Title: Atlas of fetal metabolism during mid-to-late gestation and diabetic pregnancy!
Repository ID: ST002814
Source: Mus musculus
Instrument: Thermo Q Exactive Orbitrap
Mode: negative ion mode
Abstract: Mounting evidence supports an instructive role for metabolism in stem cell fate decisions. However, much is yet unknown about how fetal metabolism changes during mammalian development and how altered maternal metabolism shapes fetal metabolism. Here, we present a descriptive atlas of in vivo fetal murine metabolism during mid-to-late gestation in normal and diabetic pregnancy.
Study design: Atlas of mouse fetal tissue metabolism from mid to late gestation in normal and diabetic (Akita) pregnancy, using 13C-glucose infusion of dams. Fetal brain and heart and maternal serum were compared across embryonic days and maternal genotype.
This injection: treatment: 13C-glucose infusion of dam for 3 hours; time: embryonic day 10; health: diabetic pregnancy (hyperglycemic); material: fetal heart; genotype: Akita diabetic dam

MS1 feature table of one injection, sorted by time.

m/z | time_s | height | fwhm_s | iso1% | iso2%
290.2130 | 100 | 7.1e5 | 19 | - | -
183.1384 | 100 | 6.9e5 | 19 | - | -
306.2074 | 100 | 6.6e5 | 14 | - | -
278.3001 | 100 | 6.6e5 | 22 | - | -
429.1555 | 100 | 6.6e5 | 16 | - | -
85.0283 | 100 | 5.9e5 | 16 | - | -
255.1605 | 100 | 5.7e5 | 14 | - | -
315.2546 | 100 | 5.5e5 | 14 | - | -
339.2657 | 100 | 5.4e5 | 27 | - | -
403.1895 | 100 | 4.8e5 | 14 | - | -
182.1544 | 100 | 4.7e5 | 16 | - | -
301.2021 | 100 | 4.5e5 | 19 | - | -
157.1226 | 103 | 2.4e7 | 16 | 9 | -
417.1559 | 103 | 2.4e7 | 19 | 24 | 5
312.2548 | 103 | 4.5e6 | 19 | 18 | -
253.1450 | 103 | 2.0e6 | 14 | - | -
198.1859 | 103 | 1.5e6 | 19 | - | -
213.1493 | 103 | 1.3e6 | 14 | - | -
291.0700 | 103 | 1.2e6 | 16 | - | -
169.1227 | 103 | 1.2e6 | 14 | - | -
326.2338 | 103 | 1.1e6 | 22 | - | -
373.2346 | 103 | 1.0e6 | 19 | - | -
323.2704 | 103 | 9.5e5 | 22 | - | -
187.1334 | 103 | 8.6e5 | 25 | - | -
286.2749 | 103 | 8.4e5 | 27 | - | -
460.1614 | 103 | 6.5e5 | 11 | - | -
149.0235 | 103 | 6.1e5 | 22 | - | -
580.3265 | 103 | 6.0e5 | 19 | - | -
324.2185 | 103 | 5.8e5 | 19 | - | -
241.1448 | 103 | 5.2e5 | 22 | - | -
500.2785 | 103 | 5.2e5 | 19 | - | -
280.3274 | 103 | 4.8e5 | 27 | - | -
332.2364 | 103 | 4.7e5 | 22 | - | -
330.2652 | 103 | 4.4e5 | 14 | - | -
182.1180 | 103 | 4.4e5 | 25 | - | -
287.2231 | 103 | 4.2e5 | 11 | - | -
229.1807 | 103 | 4.2e5 | 16 | - | -
155.1069 | 106 | 3.0e6 | 14 | - | -
165.0401 | 106 | 2.1e6 | 16 | - | -
201.1239 | 106 | 1.1e6 | 16 | - | -
199.1337 | 106 | 1.0e6 | 19 | - | -
556.3255 | 106 | 9.7e5 | 19 | - | -
221.0817 | 106 | 9.1e5 | 11 | - | -
155.0705 | 106 | 8.5e5 | 17 | - | -
227.1286 | 106 | 6.1e5 | 16 | - | -
342.2289 | 106 | 6.1e5 | 19 | - | -
215.1651 | 106 | 5.1e5 | 11 | - | -
226.1813 | 106 | 5.0e5 | 19 | - | -
184.1337 | 106 | 4.3e5 | 22 | - | -
156.1148 | 106 | 4.1e5 | 14 | - | -
196.1339 | 106 | 3.8e5 | 16 | - | -
143.1068 | 109 | 9.7e7 | 11 | 8 | -
328.2495 | 109 | 6.5e6 | 16 | 19 | -
433.1508 | 109 | 1.1e6 | 16 | - | -
99.0441 | 109 | 8.2e5 | 16 | - | -
149.1069 | 109 | 7.9e5 | 8 | - | -
299.2227 | 109 | 6.3e5 | 16 | - | -
299.2704 | 109 | 5.4e5 | 11 | - | -
307.2127 | 109 | 4.4e5 | 19 | - | -
163.0757 | 111 | 1.5e7 | 11 | - | -
233.0766 | 111 | 8.9e6 | 14 | 23 | -
148.9517 | 111 | 6.1e6 | 17 | - | -
170.1180 | 111 | 4.2e6 | 17 | 12 | -
467.1607 | 111 | 3.0e6 | 11 | 26 | -
141.0912 | 111 | 2.8e6 | 14 | - | -
239.1765 | 111 | 2.2e6 | 14 | - | -
242.1762 | 111 | 2.1e6 | 11 | - | -
185.1177 | 111 | 1.4e6 | 17 | - | -
341.2809 | 111 | 9.4e5 | 17 | - | -
169.0863 | 111 | 5.0e5 | 22 | - | -
213.0151 | 111 | 3.9e5 | 11 | - | -
121.0285 | 114 | 4.1e6 | 11 | 9 | -
431.1350 | 114 | 3.2e6 | 17 | 21 | -
232.0688 | 114 | 2.5e6 | 11 | - | -
142.0990 | 114 | 1.6e6 | 8 | - | -
465.1449 | 114 | 1.6e6 | 14 | - | -
227.1766 | 114 | 1.4e6 | 11 | - | -
415.1403 | 114 | 1.4e6 | 25 | 27 | -
159.1019 | 114 | 1.2e6 | 17 | - | -
285.2072 | 114 | 1.1e6 | 11 | - | -
253.0722 | 114 | 1.1e6 | 11 | - | -
156.1022 | 114 | 8.1e5 | 22 | - | -
344.2448 | 114 | 5.5e5 | 14 | - | -
151.0391 | 114 | 5.2e5 | 34 | - | -
213.1129 | 114 | 4.8e5 | 11 | - | -
313.1199 | 114 | 3.9e5 | 8 | - | -
168.1022 | 114 | 3.8e5 | 14 | - | -
199.1448 | 117 | 4.8e7 | 9 | - | -
190.1444 | 117 | 2.3e7 | 11 | 10 | -
129.0548 | 117 | 9.8e6 | 9 | - | -
129.0911 | 117 | 9.4e6 | 11 | 6 | -
157.0862 | 117 | 3.1e6 | 11 | - | -
171.1020 | 117 | 2.5e6 | 14 | - | -
254.1165 | 117 | 1.7e6 | 11 | - | -
127.0755 | 117 | 1.3e6 | 9 | - | -
172.1336 | 117 | 1.3e6 | 9 | - | -
271.1920 | 117 | 1.1e6 | 11 | - | -
288.1819 | 117 | 1.1e6 | 8 | - | -
241.9965 | 117 | 9.4e5 | 9 | - | -
360.2395 | 117 | 9.1e5 | 8 | - | -
